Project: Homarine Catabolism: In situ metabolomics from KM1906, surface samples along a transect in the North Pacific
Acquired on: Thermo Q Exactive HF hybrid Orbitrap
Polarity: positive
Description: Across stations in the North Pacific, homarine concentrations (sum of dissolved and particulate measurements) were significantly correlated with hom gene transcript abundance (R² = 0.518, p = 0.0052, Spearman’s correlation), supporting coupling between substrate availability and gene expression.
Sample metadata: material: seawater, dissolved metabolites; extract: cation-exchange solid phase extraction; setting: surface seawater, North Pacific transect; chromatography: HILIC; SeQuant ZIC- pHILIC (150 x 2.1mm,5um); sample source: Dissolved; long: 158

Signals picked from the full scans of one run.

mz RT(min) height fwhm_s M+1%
304.212 1.75 1.8e4 10 -
246.170 1.77 1.0e5 10 -
109.101 1.77 9.6e4 41 -
170.027 1.77 6.7e4 15 -
286.053 1.77 5.9e4 7 -
227.164 1.77 5.4e4 12 -
241.227 1.77 5.3e4 10 -
137.096 1.77 4.9e4 16 -
197.117 1.77 4.8e4 14 -
133.101 1.77 3.6e4 19 -
172.146 1.77 3.4e4 5 -
232.154 1.77 3.3e4 20 -
174.149 1.77 3.3e4 14 -
183.149 1.77 3.1e4 33 -
324.217 1.77 3.0e4 7 -
316.248 1.77 2.9e4 13 -
304.248 1.77 2.9e4 26 -
288.217 1.77 2.9e4 15 -
193.134 1.77 2.6e4 6 -
142.004 1.77 2.3e4 37 -
226.199 1.77 2.1e4 9 -
262.201 1.77 2.0e4 11 -
167.143 1.77 1.9e4 7 -
190.123 1.77 1.8e4 6 -
91.055 1.78 1.0e5 49 -
212.074 1.78 1.0e5 38 -
149.096 1.78 6.7e4 25 -
237.169 1.78 6.1e4 9 -
131.107 1.78 5.0e4 11 -
182.045 1.78 4.9e4 4 -
87.045 1.78 4.3e4 23 -
290.232 1.78 3.7e4 10 -
300.169 1.78 3.7e4 7 -
127.112 1.78 3.6e4 19 -
145.134 1.78 2.7e4 9 -
195.102 1.78 2.7e4 6 -
264.159 1.78 2.6e4 31 -
204.123 1.78 2.3e4 16 -
236.128 1.78 2.0e4 8 -
187.133 1.78 1.9e4 7 -
166.144 1.80 1.1e5 6 -
179.128 1.80 1.1e5 7 -
123.117 1.80 9.3e4 14 -
218.139 1.80 6.0e4 8 -
258.170 1.80 5.3e4 9 -
154.123 1.80 4.9e4 18 -
176.107 1.80 3.5e4 18 -
181.086 1.80 3.5e4 16 -
227.318 1.80 2.9e4 22 -
212.033 1.80 1.9e4 6 -
150.091 1.81 6.5e4 18 -
164.107 1.81 5.1e4 12 -
173.117 1.81 2.6e4 8 -
399.109 1.81 2.6e4 17 -
217.191 1.81 2.4e4 5 -
209.138 1.81 2.2e4 5 -
88.096 1.81 2.0e4 16 -
179.064 1.83 7.7e4 9 -
141.091 1.83 7.0e4 14 -
367.332 1.83 3.8e4 8 -
235.080 1.83 2.9e4 25 -
318.238 1.83 2.8e4 7 -
177.127 1.83 2.5e4 18 -
99.081 1.83 2.2e4 12 -
198.128 1.83 2.1e4 16 -
191.111 1.83 2.1e4 10 -
110.097 1.83 1.6e4 5 -
186.149 1.84 9.6e4 19 -
331.214 1.84 9.5e4 11 -
229.227 1.84 9.3e4 10 -
287.162 1.84 7.7e4 11 -
171.138 1.84 5.3e4 11 -
332.220 1.84 3.7e4 11 -
238.180 1.84 3.7e4 15 -
196.118 1.84 3.5e4 4 -
288.113 1.84 3.4e4 9 -
84.081 1.84 3.1e4 18 -
432.281 1.84 2.7e4 7 -
243.207 1.84 2.6e4 19 -
311.206 1.84 2.6e4 7 -
242.223 1.84 2.6e4 22 -
71.050 1.84 2.4e4 44 -
196.133 1.84 2.3e4 7 -
139.075 1.86 9.2e4 8 -
218.175 1.86 9.1e4 8 -
136.076 1.86 8.2e4 8 -
166.123 1.86 7.0e4 11 -
223.154 1.86 5.3e4 7 -
133.084 1.86 3.3e4 11 -
346.174 1.86 3.2e4 9 -
262.144 1.86 2.8e4 28 -
158.096 1.86 2.8e4 32 -
178.107 1.86 2.5e4 5 -
215.052 1.86 2.3e4 5 -
254.175 1.86 2.2e4 22 -
86.084 1.86 1.9e4 8 -
121.101 1.88 9.5e4 17 -
345.168 1.88 7.8e4 7 -
237.196 1.88 7.6e4 11 -
242.045 1.88 6.9e4 15 -
162.091 1.88 6.4e4 10 -
348.248 1.88 4.8e4 11 -
134.090 1.89 1.1e5 13 -
222.091 1.89 1.1e5 19 -
156.081 1.89 6.5e4 9 -
272.185 1.89 6.3e4 15 -
166.050 1.89 3.9e4 6 -
146.117 1.89 3.5e4 10 -
327.201 1.89 3.3e4 5 -
103.076 1.89 3.2e4 7 -
278.081 1.89 3.1e4 10 -
290.196 1.89 2.7e4 15 -
248.163 1.89 2.4e4 111 -
209.013 1.89 1.9e4 9 -
111.067 1.89 1.9e4 13 -
314.181 1.91 3.5e4 6 -
144.081 1.91 3.5e4 9 -
159.113 1.91 3.0e4 6 -
135.080 1.91 2.7e4 25 -
135.097 1.92 7.8e4 6 -
127.075 1.92 4.0e4 36 -
215.175 1.92 2.7e4 7 -
187.144 1.94 9.6e4 7 -
128.107 1.94 9.5e4 19 -
152.107 1.94 9.2e4 13 -
238.086 1.94 7.3e4 23 -
121.029 1.94 7.2e4 7 -
220.133 1.94 6.7e4 44 -
125.036 1.94 6.2e4 5 -
168.065 1.94 5.9e4 8 -
111.044 1.94 5.4e4 14 -
302.185 1.94 4.8e4 10 -
133.086 1.94 4.7e4 5 -
182.060 1.94 4.2e4 10 -
124.112 1.94 4.2e4 7 -
293.149 1.94 4.1e4 10 -
324.217 1.94 3.6e4 20 -
298.157 1.94 3.3e4 9 -
208.170 1.94 3.1e4 43 -
251.139 1.94 2.9e4 4 -
81.070 1.94 2.9e4 29 -
158.060 1.94 2.8e4 7 -
301.178 1.94 2.6e4 5 -
98.060 1.94 2.5e4 15 -
138.055 1.94 2.3e4 9 -
211.108 1.94 1.8e4 5 -
125.060 1.95 9.3e4 6 -
283.175 1.95 8.8e4 7 -
220.097 1.95 4.6e4 12 -
342.107 1.95 4.2e4 27 -
206.081 1.95 4.1e4 6 -
222.149 1.95 3.1e4 28 -
260.186 1.95 2.4e4 8 -
292.212 1.97 6.5e4 6 -
284.139 1.97 6.2e4 7 -
206.117 1.97 2.5e4 25 -
339.088 1.97 2.3e4 9 -
125.096 1.98 1.1e5 10 -
107.086 1.98 9.1e4 30 -
196.154 1.98 6.7e4 6 -
279.134 1.98 5.4e4 7 -
150.085 1.98 3.7e4 7 -
312.040 1.98 3.4e4 16 -
209.138 1.98 3.4e4 5 -
212.032 1.98 3.2e4 6 -
276.217 1.98 2.5e4 18 -
225.110 1.98 2.5e4 10 -
121.086 2.00 9.7e4 6 -
220.154 2.00 6.8e4 10 -
148.076 2.00 6.8e4 10 -
192.159 2.00 3.8e4 6 -
213.055 2.00 3.1e4 11 -
197.128 2.00 2.5e4 11 -
215.045 2.00 2.5e4 6 -
85.065 2.01 6.1e4 9 -
174.055 2.01 2.2e4 5 -
201.074 2.04 3.2e4 5 -
199.144 2.04 1.7e4 9 -
171.092 2.06 1.1e5 10 -
268.061 2.06 1.1e5 11 -
183.055 2.06 1.0e5 12 -
246.206 2.06 7.9e4 10 -
343.295 2.06 5.2e4 30 -
208.133 2.06 3.9e4 30 -
375.204 2.06 3.2e4 12 -
173.128 2.06 3.1e4 8 -
191.111 2.06 2.6e4 8 -
156.991 2.06 2.1e4 8 -
284.206 2.06 1.8e4 5 -
196.076 2.07 1.0e5 18 -
296.141 2.07 5.1e4 13 -
189.113 2.07 4.9e4 38 -
155.070 2.07 3.3e4 7 -
264.115 2.07 3.3e4 5 -
196.133 2.07 2.6e4 8 -
160.097 2.07 2.2e4 5 -
208.016 2.07 2.1e4 5 -
117.103 2.09 1.1e5 8 -
117.091 2.09 1.1e5 7 -
127.039 2.09 1.1e5 6 -
291.137 2.09 1.0e5 7 -
286.012 2.09 6.3e4 11 -
435.089 2.09 5.3e4 4 -
440.044 2.09 4.2e4 4 -
289.097 2.09 3.7e4 12 -
179.118 2.09 3.1e4 20 -
242.081 2.09 2.6e4 8 -
84.058 2.09 2.5e4 20 -
520.355 2.11 1.0e5 7 -
212.165 2.11 9.0e4 8 -
181.134 2.11 3.9e4 9 -
160.133 2.11 3.9e4 27 -
275.233 2.11 3.9e4 7 -
359.209 2.11 2.8e4 6 -
355.369 2.11 2.0e4 8 -
513.134 2.12 5.6e4 7 -
182.139 2.12 4.9e4 7 -
150.027 2.12 3.2e4 7 -
103.087 2.14 1.1e5 7 -
143.118 2.14 9.8e4 7 -
244.985 2.14 8.7e4 10 -
240.181 2.14 6.7e4 7 -
115.088 2.14 5.3e4 11 -
257.153 2.14 4.9e4 27 -
177.112 2.14 3.8e4 6 -
163.039 2.14 3.3e4 7 -
466.982 2.14 3.1e4 7 -
312.229 2.14 3.1e4 14 -
191.081 2.14 2.9e4 7 -
136.112 2.14 2.2e4 14 -
182.118 2.15 7.5e4 33 -
236.038 2.15 6.8e4 7 -
134.060 2.15 5.6e4 8 -
173.137 2.15 4.3e4 8 -
164.092 2.15 4.0e4 6 -
113.079 2.15 3.3e4 7 -
234.170 2.17 7.3e4 7 -
200.165 2.17 7.1e4 12 -
180.029 2.17 4.9e4 7 -
62.982 2.17 3.1e4 5 -
110.072 2.17 2.5e4 9 -
399.109 2.17 2.5e4 7 -
66.035 2.17 2.5e4 16 -
136.103 2.18 7.4e4 10 -
165.102 2.18 4.5e4 19 -
105.045 2.18 3.2e4 9 -
215.139 2.18 3.1e4 9 -
175.087 2.18 2.9e4 10 -
277.097 2.18 2.6e4 7 -
171.102 2.20 1.0e5 9 -
162.055 2.20 9.6e4 6 -
251.991 2.20 4.2e4 9 -
129.102 2.20 3.9e4 24 -
225.055 2.22 8.5e4 6 -
182.154 2.22 6.4e4 7 -
133.076 2.22 6.1e4 5 -
231.159 2.22 3.5e4 69 -
106.065 2.22 3.4e4 36 -
277.061 2.23 1.1e5 6 -
116.017 2.23 1.1e5 4 -
238.050 2.23 1.1e5 6 -
177.066 2.23 1.0e5 9 -
176.071 2.23 9.7e4 6 -
122.060 2.23 9.1e4 8 -
199.087 2.23 6.2e4 5 -
275.081 2.23 6.1e4 6 -
150.085 2.23 5.9e4 6 -
115.076 2.23 2.9e4 40 -
157.086 2.25 1.1e5 4 -
231.076 2.25 1.1e5 4 -
111.081 2.25 1.1e5 4 -
216.159 2.25 1.1e5 4 -
243.076 2.25 1.0e5 4 -
178.086 2.25 1.0e5 6 -
206.045 2.25 1.0e5 9 -
292.060 2.25 1.0e5 5 -
184.097 2.25 1.0e5 4 -
205.061 2.25 1.0e5 6 -
291.076 2.25 9.9e4 8 -
195.113 2.25 9.9e4 7 -
230.081 2.25 9.8e4 4 -
133.086 2.25 9.7e4 6 -
230.140 2.25 9.6e4 46 -
231.040 2.25 9.6e4 5 -
235.108 2.25 9.6e4 5 -
254.045 2.25 9.5e4 9 -
169.086 2.25 9.5e4 4 -
293.092 2.25 9.4e4 5 -
283.071 2.25 9.3e4 4 -
211.108 2.25 9.3e4 5 -
281.056 2.25 8.9e4 7 -
222.112 2.25 8.8e4 6 -
271.957 2.25 8.6e4 5 -
169.097 2.25 8.5e4 4 -
241.049 2.25 8.4e4 3 -
169.102 2.25 8.3e4 6 -
180.065 2.25 8.2e4 5 -
154.086 2.25 8.0e4 5 -
116.071 2.25 8.0e4 8 -
421.092 2.25 7.9e4 4 -
185.071 2.25 7.9e4 9 -
252.077 2.25 7.8e4 5 -
192.102 2.25 7.8e4 7 -
256.072 2.25 7.8e4 7 -
139.087 2.25 7.8e4 12 -
210.112 2.25 7.2e4 5 -
183.113 2.25 6.8e4 14 -
212.128 2.25 6.8e4 5 -
196.097 2.25 6.8e4 6 -
292.071 2.25 6.8e4 5 -
211.144 2.25 6.7e4 13 -
127.087 2.25 6.4e4 15 -
237.102 2.25 6.4e4 8 -
228.123 2.25 6.3e4 7 -
233.056 2.25 6.1e4 11 -
209.128 2.25 5.7e4 7 -
268.072 2.25 5.5e4 5 -
167.118 2.25 5.4e4 7 -
192.065 2.25 5.3e4 7 -
167.045 2.25 5.3e4 5 -
141.102 2.25 5.1e4 11 -
203.045 2.25 5.0e4 10 -
139.050 2.25 4.9e4 8 -
221.128 2.25 4.7e4 13 -
256.166 2.25 4.6e4 13 -
279.076 2.25 4.5e4 4 -
217.097 2.25 4.4e4 4 -
181.086 2.25 4.3e4 4 -
263.139 2.25 4.1e4 4 -
346.175 2.25 4.0e4 10 -
77.039 2.25 3.8e4 10 -
204.123 2.25 3.6e4 13 -
202.144 2.26 1.1e5 5 -
261.121 2.26 1.1e5 4 -
241.155 2.26 1.1e5 45 -
256.060 2.26 9.9e4 5 -
253.061 2.26 9.7e4 5 -
232.060 2.26 9.3e4 7 -
149.071 2.26 9.0e4 5 -
107.061 2.26 8.0e4 7 -
307.071 2.26 7.7e4 4 -
290.092 2.26 7.5e4 4 -
181.097 2.26 7.0e4 9 -
82.066 2.26 6.9e4 12 -
315.158 2.26 6.8e4 4 -
238.061 2.26 6.4e4 4 -
167.082 2.26 6.3e4 5 -
315.301 2.26 5.9e4 15 -
141.031 2.26 5.5e4 7 -
230.056 2.26 4.9e4 7 -
282.076 2.26 4.8e4 8 -
138.066 2.26 4.6e4 16 -
300.134 2.26 4.6e4 6 -
234.134 2.26 3.7e4 20 -
138.085 2.26 3.2e4 22 -
108.045 2.26 3.1e4 13 -
141.113 2.28 1.1e5 21 -
230.248 2.28 9.2e4 13 -
162.016 2.28 6.1e4 7 -
148.039 2.28 5.9e4 9 -
173.129 2.28 4.7e4 8 -
99.092 2.28 4.3e4 25 -
191.111 2.29 4.3e4 14 -
132.121 2.29 2.7e4 53 -
127.075 2.29 2.7e4 10 -
339.088 2.31 2.4e4 62 -
144.927 2.31 2.4e4 39 -
139.018 2.32 4.2e4 16 -
111.067 2.32 2.3e4 27 -
193.095 2.32 2.0e4 9 -
192.096 2.34 9.8e4 23 -
250.051 2.34 4.0e4 46 -
110.072 2.34 3.9e4 33 -
244.263 2.34 3.7e4 8 -
196.170 2.34 3.0e4 7 -
330.264 2.34 1.9e4 4 -
62.982 2.35 7.6e4 34 -
198.185 2.35 3.8e4 15 -
117.111 2.35 2.6e4 18 -
88.096 2.35 2.2e4 35 -
212.033 2.37 3.2e4 7 -
216.095 2.39 2.8e4 4 -
358.235 2.39 2.6e4 36 -
136.112 2.39 2.3e4 9 -
86.084 2.39 2.0e4 9 -
174.074 2.40 1.0e5 31 -
315.191 2.40 1.0e5 21 -
360.248 2.40 9.4e4 21 23
223.956 2.40 6.1e4 11 -
124.039 2.40 6.0e4 21 -
128.071 2.40 6.0e4 28 -
184.060 2.40 3.9e4 15 -
136.103 2.40 3.4e4 14 -
105.044 2.40 3.4e4 18 -
105.034 2.40 1.6e4 5 -
141.113 2.42 8.7e4 36 -
193.102 2.42 4.2e4 28 -
122.097 2.42 3.9e4 101 -
156.991 2.42 2.6e4 21 -
213.093 2.42 1.6e4 14 -
